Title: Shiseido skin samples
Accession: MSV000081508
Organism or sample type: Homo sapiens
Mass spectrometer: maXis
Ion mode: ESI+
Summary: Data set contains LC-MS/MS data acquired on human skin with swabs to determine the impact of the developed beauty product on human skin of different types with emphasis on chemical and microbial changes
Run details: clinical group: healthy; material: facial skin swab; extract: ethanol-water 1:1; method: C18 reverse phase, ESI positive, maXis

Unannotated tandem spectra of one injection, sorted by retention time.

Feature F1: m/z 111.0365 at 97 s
m/z: 100.0331, 97.0264
Relative intensity: 100, 68

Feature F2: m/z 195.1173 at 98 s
m/z: 176.9756, 158.9700, 89.0572, 134.0898, 175.9720, 133.0852, 177.1063
Relative intensity: 100, 81, 52, 37, 31, 24, 8

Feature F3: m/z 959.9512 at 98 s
m/z: 959.9601, 439.9711, 725.6533, 809.7709, 957.9933, 806.7460, 866.7687, 892.4994, 789.9952, 373.1374, 671.5171
Relative intensity: 100, 30, 29, 27, 23, 22, 21, 14, 13, 7, 4

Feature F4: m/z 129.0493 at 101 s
m/z: 129.0513, 125.5534, 108.4937
Relative intensity: 100, 37, 29

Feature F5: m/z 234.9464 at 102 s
m/z: 234.9491, 198.9287, 222.0686, 207.0668, 217.0726, 205.0126, 189.2338
Relative intensity: 100, 82, 46, 29, 27, 25, 5

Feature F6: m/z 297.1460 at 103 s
m/z: 237.1198, 177.0909, 163.0585, 295.1670, 267.8996, 117.0873, 206.0411, 136.0639, 239.1534, 263.9008, 194.9469, 133.0489, 278.0160, 97.0996, 230.9333, 247.0786, 278.9070, 209.0666
Relative intensity: 100, 67, 32, 26, 24, 22, 22, 20, 18, 18, 17, 16, 16, 16, 16, 16, 15, 13

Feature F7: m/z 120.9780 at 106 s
m/z: 84.9586, 120.9801, 102.9689, 102.9929
Relative intensity: 100, 78, 44, 3

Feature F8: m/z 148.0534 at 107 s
m/z: 139.0498, 148.0560, 117.0367, 114.0464, 122.9748
Relative intensity: 100, 53, 20, 19, 12

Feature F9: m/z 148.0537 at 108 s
m/z: 139.0503, 148.0559, 117.0341, 126.0515, 95.0227, 131.0001, 129.9525, 127.0014, 85.0505, 113.0703
Relative intensity: 100, 86, 17, 13, 13, 11, 10, 10, 9, 8

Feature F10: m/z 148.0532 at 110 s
m/z: 139.0514, 148.0555, 87.0440, 126.0438, 131.0691, 130.0105, 112.9690
Relative intensity: 100, 64, 31, 19, 18, 18, 12

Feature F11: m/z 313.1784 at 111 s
m/z: 133.0827, 101.0585, 295.2245, 151.0986, 297.0367, 177.1168, 279.1188, 145.1114, 209.1216, 89.0569, 207.1245, 270.9278, 295.1711, 303.1808, 239.0181, 260.9776, 253.0093, 255.8519
Relative intensity: 100, 71, 53, 53, 51, 49, 48, 46, 46, 43, 40, 36, 33, 32, 30, 29, 24, 22

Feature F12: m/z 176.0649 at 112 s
m/z: 176.0664, 154.0582, 141.0504, 158.9674, 132.0436, 163.0289
Relative intensity: 100, 23, 17, 14, 10, 10

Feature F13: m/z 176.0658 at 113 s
m/z: 176.0680, 154.0589, 158.0018, 155.0608, 141.0484, 85.0269, 157.9647, 155.0306, 145.0494, 134.9715, 152.0315, 156.9732, 159.0698, 113.9618, 133.0392, 138.9491, 141.9680, 159.9672
Relative intensity: 100, 19, 19, 12, 10, 8, 8, 8, 7, 7, 7, 7, 7, 7, 7, 7, 6, 6

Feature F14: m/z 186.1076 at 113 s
m/z: 140.1049, 95.0851, 186.1114, 175.0684, 94.9418, 166.9891, 162.0094, 96.0861, 139.9798, 142.9810
Relative intensity: 100, 23, 22, 9, 8, 7, 6, 5, 5, 5

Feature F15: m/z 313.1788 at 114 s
m/z: 313.1833, 145.0841, 207.1246, 133.0854, 119.0709, 89.0585, 251.1410, 101.0600, 151.1001, 195.1181, 293.0717, 163.0979, 142.0471, 295.1731, 189.1107, 129.0678, 269.9142, 134.0898
Relative intensity: 100, 26, 22, 11, 7, 7, 6, 6, 6, 6, 5, 5, 4, 4, 3, 3, 3, 3

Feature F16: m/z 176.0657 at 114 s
m/z: 154.0559, 99.9533, 132.0437, 157.0199, 133.0888, 130.9998, 131.0370, 169.0133, 131.9763, 157.0835, 138.9638, 136.1349
Relative intensity: 100, 12, 11, 9, 9, 9, 9, 7, 5, 4, 3, 2

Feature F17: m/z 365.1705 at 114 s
m/z: 303.1393, 123.1161, 310.1520, 329.2610, 307.1030, 319.1535, 320.7233, 290.1443, 195.0723, 297.1633, 308.3036, 342.9708, 271.0562, 323.0818, 321.1201, 212.1309, 363.2274, 233.0996
Relative intensity: 100, 40, 36, 35, 33, 29, 28, 28, 26, 25, 24, 23, 22, 22, 21, 12, 12, 11

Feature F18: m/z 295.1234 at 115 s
m/z: 166.0861, 120.0811, 175.0364, 171.0356, 201.9352, 84.0413, 223.9002, 249.1570, 119.0492, 244.9246, 223.0312, 176.0676, 232.0882, 247.1577, 249.0510, 183.0719, 230.9249, 207.0419
Relative intensity: 100, 95, 46, 43, 43, 41, 41, 40, 33, 31, 31, 30, 30, 30, 29, 26, 22, 21

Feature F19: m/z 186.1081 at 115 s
m/z: 140.1062, 95.0843, 186.1111, 141.1114, 175.0452, 96.9940, 168.1001, 96.0888, 158.1163, 143.1043, 163.1219, 166.9642, 141.0604, 143.9956, 140.1740
Relative intensity: 100, 39, 26, 17, 8, 7, 7, 7, 6, 6, 6, 6, 5, 4, 3

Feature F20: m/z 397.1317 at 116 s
m/z: 351.1313, 352.1359, 307.1046, 237.0655, 219.0514, 175.0296, 353.1360, 263.0792, 392.8093, 351.2349, 220.0560, 368.9600, 282.0930, 311.0447, 379.4265, 193.0462, 267.1277, 289.0762
Relative intensity: 100, 17, 14, 11, 6, 6, 5, 5, 4, 4, 4, 3, 3, 3, 3, 3, 3, 3

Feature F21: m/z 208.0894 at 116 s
m/z: 208.0913, 178.5667
Relative intensity: 100, 20

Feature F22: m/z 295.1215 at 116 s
m/z: 120.0805, 166.0875, 278.1054, 167.0810, 187.0975, 112.0861, 250.1291, 237.1170, 293.0823, 130.0449, 166.1872, 277.0565, 186.9192, 259.0760, 168.1145, 232.9378, 189.0695, 277.0875
Relative intensity: 100, 67, 30, 19, 16, 16, 16, 16, 15, 14, 13, 13, 12, 11, 10, 9, 7, 7

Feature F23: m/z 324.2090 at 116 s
m/z: 306.2079, 322.1327, 290.8986, 196.1331, 221.1266, 277.0965, 112.0858, 307.1784, 295.1225, 263.1375, 281.2030, 155.0715, 238.0365, 306.0549, 159.0899, 193.0525, 123.0440, 207.0557
Relative intensity: 100, 79, 68, 59, 55, 54, 52, 51, 48, 46, 43, 41, 41, 41, 40, 35, 34, 32

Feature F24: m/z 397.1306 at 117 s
m/z: 351.1314, 307.1060, 263.0786, 352.1348, 219.0536, 281.0922, 237.0650, 353.1299, 351.2313, 175.0255, 189.0499, 274.9774, 158.1244, 321.8901, 264.0903, 323.0859, 292.0102, 349.1114
Relative intensity: 100, 19, 15, 11, 7, 6, 5, 4, 3, 3, 3, 3, 3, 3, 2, 2, 2, 2

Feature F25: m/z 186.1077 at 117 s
m/z: 140.1065, 95.0845, 186.1105, 141.1071, 162.0030, 142.9531
Relative intensity: 100, 42, 23, 14, 6, 5

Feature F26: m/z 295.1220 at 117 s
m/z: 166.0839, 120.0831, 232.1003, 278.0905, 136.0744, 103.0536, 259.0467, 156.0789, 277.1608, 266.1568, 240.9351, 268.9503, 186.0940, 250.0285, 84.0407, 165.0594, 130.0495, 273.0065
Relative intensity: 100, 59, 42, 32, 21, 20, 16, 16, 15, 15, 14, 14, 13, 13, 12, 12, 10, 8

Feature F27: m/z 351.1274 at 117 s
m/z: 263.0795, 349.1749, 291.0750, 84.0402, 281.9320, 349.1488, 158.1197, 266.1129, 248.1096, 147.0750, 308.9029, 307.1045, 336.1611, 313.1708, 159.0766, 320.1495, 189.0058, 219.1094
Relative intensity: 100, 79, 54, 40, 40, 38, 36, 36, 33, 32, 31, 30, 28, 28, 28, 24, 21, 21

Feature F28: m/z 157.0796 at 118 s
m/z: 157.0823, 95.0861, 120.9807
Relative intensity: 100, 32, 6

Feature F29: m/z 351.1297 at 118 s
m/z: 299.9059, 101.0618, 336.6549, 349.1828, 281.0911, 286.8566, 291.1455, 215.0468, 306.8679, 313.9212, 342.8059, 349.1491, 322.8975, 311.8704, 306.1425, 233.1301, 327.1608, 329.1350
Relative intensity: 100, 85, 72, 71, 62, 59, 55, 55, 55, 53, 49, 45, 44, 43, 42, 38, 37, 30

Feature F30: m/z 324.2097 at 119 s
m/z: 324.2134, 280.1734, 204.0831, 322.1464, 306.1980, 96.0798, 121.0991, 295.1166, 263.0435, 196.1348, 304.1392, 279.1755, 230.9568, 277.1306, 115.0833, 247.1258, 288.8564, 278.9187
Relative intensity: 100, 19, 10, 10, 10, 9, 9, 8, 7, 7, 7, 7, 6, 5, 5, 5, 3, 3

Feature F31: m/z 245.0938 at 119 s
m/z: 245.0954, 99.9458, 85.0263, 186.1168, 126.0654, 181.1541, 203.1357, 224.0608, 209.0153, 214.0212
Relative intensity: 100, 10, 9, 9, 8, 8, 8, 8, 2, 2

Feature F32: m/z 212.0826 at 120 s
m/z: 195.1235, 191.0716, 107.0515, 196.9918, 193.0849, 169.9425
Relative intensity: 100, 33, 24, 24, 23, 21

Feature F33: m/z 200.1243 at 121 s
m/z: 154.1223, 200.1269, 155.1248, 112.1103, 95.0835, 179.0649, 96.0893, 184.9592, 123.0763, 157.0200, 189.0449
Relative intensity: 100, 70, 12, 9, 8, 3, 3, 2, 2, 2, 2

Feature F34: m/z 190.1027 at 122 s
m/z: 144.1010, 172.0919, 145.1057, 138.0430, 84.9580, 190.1057, 130.9782, 94.0424, 173.0988, 170.9659, 162.0086, 143.9972
Relative intensity: 100, 46, 32, 30, 24, 23, 19, 17, 16, 15, 12, 11

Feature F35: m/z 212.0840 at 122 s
m/z: 212.0865, 113.0209, 134.9381, 195.1177, 151.0929
Relative intensity: 100, 28, 19, 17, 4

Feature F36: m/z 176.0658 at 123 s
m/z: 176.0686, 154.0569, 132.0441, 156.9767, 123.0357, 133.9768, 133.0431, 145.0488, 97.0153, 106.9898, 158.9646, 153.9698, 119.0371, 157.9956, 138.9639, 163.0218, 164.0217, 156.9561
Relative intensity: 100, 25, 12, 4, 3, 3, 3, 3, 2, 2, 2, 2, 2, 2, 2, 2, 2, 2

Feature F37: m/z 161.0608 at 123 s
m/z: 161.0634, 139.0501, 148.0559, 126.0436, 117.0378, 143.9942, 113.0329, 100.9875, 104.0304, 88.9315, 158.0063, 149.0595, 118.9976
Relative intensity: 100, 39, 9, 4, 2, 2, 2, 2, 2, 2, 2, 1, 1

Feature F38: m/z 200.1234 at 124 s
m/z: 154.1213, 200.1269, 95.0846, 112.1119, 155.1242, 182.1171
Relative intensity: 100, 77, 16, 13, 11, 5

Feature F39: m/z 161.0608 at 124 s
m/z: 161.0637, 139.0509, 148.0556, 117.0391, 84.9591, 145.0101, 143.9941, 126.0446, 104.0282, 155.0207, 119.0000, 100.9920, 113.0333, 137.0141, 95.0240, 138.0446, 147.0180
Relative intensity: 100, 30, 6, 4, 3, 2, 2, 2, 1, 1, 1, 1, 1, 1, 1, 1, 1

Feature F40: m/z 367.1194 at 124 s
m/z: 321.1211, 277.0941, 322.1237, 233.0681, 251.0784, 207.0544, 189.0416
Relative intensity: 100, 16, 15, 13, 11, 8, 8

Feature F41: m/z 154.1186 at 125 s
m/z: 154.1215, 112.1110, 95.0882, 131.0618, 144.0485, 106.9887, 124.9977
Relative intensity: 100, 33, 18, 16, 8, 7, 5

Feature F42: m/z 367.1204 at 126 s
m/z: 321.1206, 277.0937, 233.0667, 322.1227, 251.0780, 189.0404, 207.0507, 323.1232, 259.0820
Relative intensity: 100, 18, 13, 9, 8, 8, 4, 4, 3

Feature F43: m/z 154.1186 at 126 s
m/z: 154.1211, 112.1113, 95.0837, 91.0600, 108.0768, 137.0960, 131.0587
Relative intensity: 100, 26, 12, 9, 9, 8, 7

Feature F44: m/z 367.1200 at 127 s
m/z: 321.1206, 277.0947, 251.0792, 233.0699, 322.1236, 189.0414, 207.0515
Relative intensity: 100, 18, 12, 11, 9, 5, 3

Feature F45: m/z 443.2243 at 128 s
m/z: 161.0637, 302.1486, 303.1547
Relative intensity: 100, 43, 3

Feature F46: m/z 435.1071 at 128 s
m/z: 321.1222, 277.0963, 305.1432, 294.1609, 251.0794, 283.1741, 233.0674, 323.1293, 322.1229, 343.1052, 395.1667, 295.1015, 190.0579, 189.0389, 278.1022, 153.0760, 223.0423, 196.1234
Relative intensity: 100, 20, 16, 14, 14, 12, 10, 6, 6, 5, 5, 5, 4, 4, 4, 4, 3, 3

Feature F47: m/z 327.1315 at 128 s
m/z: 307.1328, 308.1343, 283.1723, 327.1356, 193.0657, 195.0565, 263.1024, 178.0167, 91.0535, 284.1861, 80.0593, 308.9875, 89.0603, 307.1019, 149.0362, 236.0945, 191.1629, 219.0470
Relative intensity: 100, 25, 23, 18, 18, 17, 14, 9, 7, 6, 6, 5, 5, 5, 5, 5, 5, 5

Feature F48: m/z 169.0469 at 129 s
m/z: 169.0498, 147.0357, 138.0327, 167.0373, 121.9869, 134.9780, 132.9538, 125.0248, 158.9670, 146.8768, 143.8806
Relative intensity: 100, 42, 27, 26, 25, 20, 19, 18, 15, 6, 4

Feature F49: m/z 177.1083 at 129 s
m/z: 177.1082, 146.9629, 159.9390, 107.1213, 118.9426, 89.0614, 158.9614, 155.9962, 157.9615, 174.9807
Relative intensity: 100, 63, 50, 48, 45, 42, 25, 15, 13, 13

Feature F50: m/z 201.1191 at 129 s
m/z: 140.1066, 158.1152, 154.1201, 123.0763, 141.1070, 95.0834, 183.1124, 96.0875, 154.1549, 97.1005, 158.1475, 183.0042, 122.0954, 158.1760, 170.9717, 182.1155, 165.1235, 155.1300
Relative intensity: 100, 93, 31, 20, 18, 18, 11, 10, 10, 9, 9, 7, 6, 6, 6, 6, 6, 5

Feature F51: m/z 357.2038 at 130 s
m/z: 145.0855, 133.0855, 101.0602, 283.1718, 177.1110, 207.1211, 269.1566, 195.1254, 196.1299, 303.0089, 251.1780, 189.1062, 164.9057, 151.0947, 270.1591, 295.1742, 321.1342, 340.2201
Relative intensity: 100, 95, 88, 58, 55, 54, 42, 35, 33, 30, 26, 26, 23, 21, 21, 21, 21, 21

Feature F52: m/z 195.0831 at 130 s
m/z: 195.0856, 176.9787, 138.0657, 159.0086, 152.0668, 191.0561, 154.1194, 133.0835, 150.0670, 139.0940, 178.0297, 89.0596, 136.0257
Relative intensity: 100, 16, 11, 5, 4, 4, 4, 3, 3, 3, 2, 2, 1

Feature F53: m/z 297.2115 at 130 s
m/z: 280.1928, 283.1689, 295.1685, 279.1335, 262.0750, 137.0800, 209.0009, 124.0517, 165.0355, 234.1843, 215.1158, 136.0692, 239.0568, 275.0945, 280.1321, 170.0810, 190.1277, 236.1232
Relative intensity: 100, 56, 53, 36, 35, 32, 30, 30, 29, 29, 28, 25, 25, 25, 25, 22, 22, 21

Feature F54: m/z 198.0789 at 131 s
m/z: 198.0823, 176.0693, 154.0558, 174.9872, 145.0522, 167.0614, 177.0761, 123.0356, 141.0495, 149.0172, 193.0395, 133.0853, 138.0733, 135.1181, 130.9999, 118.9983, 126.9671, 192.9441
Relative intensity: 100, 12, 10, 4, 4, 4, 3, 2, 2, 2, 2, 2, 1, 1, 1, 1, 1, 1

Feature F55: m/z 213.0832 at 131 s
m/z: 213.0867, 182.0699, 160.0590, 167.0650, 187.0267, 121.0416, 173.0351, 197.1272, 196.9646, 176.9870, 197.1653, 195.1156, 196.1269, 84.9617, 170.9584, 182.9320, 149.0127
Relative intensity: 100, 45, 39, 18, 17, 14, 14, 13, 12, 12, 12, 11, 10, 10, 8, 5, 3

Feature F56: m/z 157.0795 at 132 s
m/z: 157.0828, 133.9779, 95.0836, 123.0838, 110.0699
Relative intensity: 100, 27, 22, 14, 4

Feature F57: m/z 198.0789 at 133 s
m/z: 198.0824, 176.0686, 154.0551, 143.0466, 145.0518, 163.0226, 123.0383, 175.0258, 132.0443, 193.0359, 156.0497, 189.0432, 128.0424, 119.0359, 152.0416, 181.0948, 155.0181, 174.9843
Relative intensity: 100, 21, 16, 2, 2, 2, 1, 1, 1, 1, 1, 1, 1, 1, 1, 1, 1, 1

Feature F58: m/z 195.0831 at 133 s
m/z: 195.0848, 176.9780, 154.0543, 177.9778, 131.9732, 139.0415, 89.0600, 179.0905, 158.9701, 154.8115, 179.9357
Relative intensity: 100, 82, 21, 16, 15, 14, 13, 13, 10, 4, 4

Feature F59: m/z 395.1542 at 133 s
m/z: 351.1263, 263.0791, 307.1013, 393.1631, 205.1756, 207.0536, 233.0743, 295.0998, 373.6512, 285.1646, 255.1531, 374.9059, 287.8827, 102.0516, 219.0366, 367.8602, 133.0581, 237.0676
Relative intensity: 100, 52, 44, 39, 33, 29, 27, 27, 26, 25, 25, 25, 24, 23, 21, 21, 20, 20

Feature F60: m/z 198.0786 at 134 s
m/z: 198.0818, 176.0678, 154.0537, 167.0636, 178.0651, 168.0643, 169.0347, 145.0493, 161.0294, 175.0322, 181.0324, 142.9970, 194.9855, 165.0536, 169.1373, 119.0817, 193.0349
Relative intensity: 100, 13, 6, 3, 2, 1, 1, 1, 1, 1, 1, 1, 1, 1, 1, 1, 1

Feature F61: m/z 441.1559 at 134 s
m/z: 395.1573, 396.1637, 351.1267, 307.1053, 263.0784, 237.0589, 219.0541, 439.2010, 352.1282, 395.2827, 198.0847, 189.0437, 245.0814, 201.0482, 133.1260, 420.7662
Relative intensity: 100, 16, 16, 10, 8, 5, 4, 4, 3, 3, 3, 3, 3, 3, 2, 2

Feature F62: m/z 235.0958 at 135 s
m/z: 213.0885, 160.0614, 182.0712, 145.0609, 167.0630, 198.9308, 171.0342, 154.0545, 204.0834, 175.0279, 194.9988, 217.1028, 192.0251, 191.0747, 208.9254, 225.1175, 110.0686, 227.0348
Relative intensity: 100, 51, 49, 26, 26, 20, 20, 19, 18, 16, 16, 16, 14, 13, 12, 12, 12, 10

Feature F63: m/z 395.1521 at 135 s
m/z: 352.1914, 248.9027, 159.0279, 317.1037, 393.1676, 263.0890, 368.9001, 317.6701, 178.0535, 219.0525, 224.8837, 282.1220, 287.0851, 325.2191, 362.1554, 379.1866, 393.2909, 264.0837
Relative intensity: 100, 84, 77, 77, 76, 71, 71, 64, 62, 61, 60, 58, 58, 53, 51, 51, 50, 49

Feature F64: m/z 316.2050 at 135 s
m/z: 255.1205, 212.1677, 299.0885, 185.0737, 195.0616, 103.0953, 209.0800, 227.0955, 250.1827, 102.1201, 225.1219, 123.1199, 158.1095, 255.0798, 149.0573, 237.0161, 102.0939, 291.1772
Relative intensity: 100, 70, 62, 59, 53, 51, 51, 46, 46, 44, 42, 41, 41, 35, 35, 34, 31, 28

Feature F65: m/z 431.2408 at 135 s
m/z: 163.0983, 145.0831, 395.1648, 225.1288, 270.1657, 201.1272, 207.1231, 281.1576, 331.8586, 311.1490, 109.0275, 248.0778, 133.0866, 225.2359, 117.0929, 89.0563, 151.1000, 296.0951
Relative intensity: 100, 96, 46, 45, 45, 42, 39, 39, 35, 34, 33, 33, 32, 31, 29, 27, 27, 27

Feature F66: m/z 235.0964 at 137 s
m/z: 235.0999, 182.0696, 160.0571, 213.0920, 145.0526, 154.0528, 225.0640, 207.0580, 176.0649, 132.0539, 202.9465, 197.0853, 167.0632, 204.0807, 233.1817, 162.9679, 191.0079, 163.0341
Relative intensity: 100, 21, 16, 10, 10, 7, 6, 6, 6, 5, 5, 5, 5, 4, 4, 4, 4, 4

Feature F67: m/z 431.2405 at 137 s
m/z: 395.1594, 133.0847, 207.1261, 189.1113, 387.2201, 145.0857, 374.9955, 171.1128, 303.1454, 164.0810, 286.1539, 350.8759, 163.0953, 365.1721, 89.0689, 307.2000, 101.0608, 220.0043
Relative intensity: 100, 69, 59, 41, 28, 25, 24, 24, 24, 23, 23, 23, 22, 22, 22, 22, 21, 21

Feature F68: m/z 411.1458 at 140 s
m/z: 365.1474, 366.1514, 233.0685, 277.0932, 321.1208, 251.0769, 207.0525, 189.0417, 322.1200, 367.1574
Relative intensity: 100, 15, 13, 11, 10, 6, 5, 4, 2, 2

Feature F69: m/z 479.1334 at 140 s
m/z: 365.1494, 479.1380, 321.1195, 277.0907, 366.1537, 233.0691, 251.0834, 207.0479, 367.1479, 189.0465, 395.8740, 354.9880, 372.2202, 321.1511, 215.0604, 435.2565, 453.9005, 296.1581
Relative intensity: 100, 41, 22, 19, 11, 8, 7, 7, 7, 6, 5, 5, 5, 4, 4, 4, 4, 4

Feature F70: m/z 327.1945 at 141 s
m/z: 133.0853, 177.1107, 89.0593, 283.1723, 221.1367, 239.1477, 134.0878, 107.0688, 309.1895, 265.1692, 178.1171, 195.1209, 90.0605
Relative intensity: 100, 50, 41, 17, 14, 13, 9, 4, 2, 2, 2, 2, 2

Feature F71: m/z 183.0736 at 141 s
m/z: 183.0766, 161.0620, 159.9700, 139.0492, 141.9564, 125.0548, 140.0573, 135.0538, 181.0376, 174.0723, 113.0385, 104.0298, 165.0491, 137.0085, 159.9367, 177.9791, 145.0143, 145.1807
Relative intensity: 100, 24, 4, 4, 3, 3, 2, 2, 2, 2, 2, 2, 2, 2, 2, 2, 1, 1

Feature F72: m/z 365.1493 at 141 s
m/z: 363.1615, 345.1615, 195.0625, 343.9341, 252.0798, 301.1069, 201.1121, 348.1372, 267.2681, 296.8321, 212.0814, 216.1225, 302.0302, 275.0855, 276.1899, 328.1673, 300.8946, 179.1615
Relative intensity: 100, 47, 33, 32, 32, 30, 29, 29, 28, 28, 26, 26, 25, 24, 23, 22, 21, 21

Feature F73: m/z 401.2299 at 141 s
m/z: 145.0850, 133.0838, 189.1095, 89.0590, 195.1209, 313.1871, 101.0597, 177.1114, 207.1190, 251.1431, 295.1787, 133.1119, 357.2106, 221.1399, 339.2051, 163.0952, 190.1147, 369.8889
Relative intensity: 100, 88, 49, 48, 41, 38, 35, 29, 24, 22, 14, 14, 13, 10, 8, 8, 7, 7

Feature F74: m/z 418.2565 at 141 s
m/z: 401.2379, 402.2431, 133.0857, 189.1116, 89.0597, 177.1152, 403.2460, 295.1754, 101.0604, 145.0892, 195.1210, 313.1805, 207.1214
Relative intensity: 100, 23, 13, 8, 5, 4, 4, 4, 3, 3, 3, 3, 2
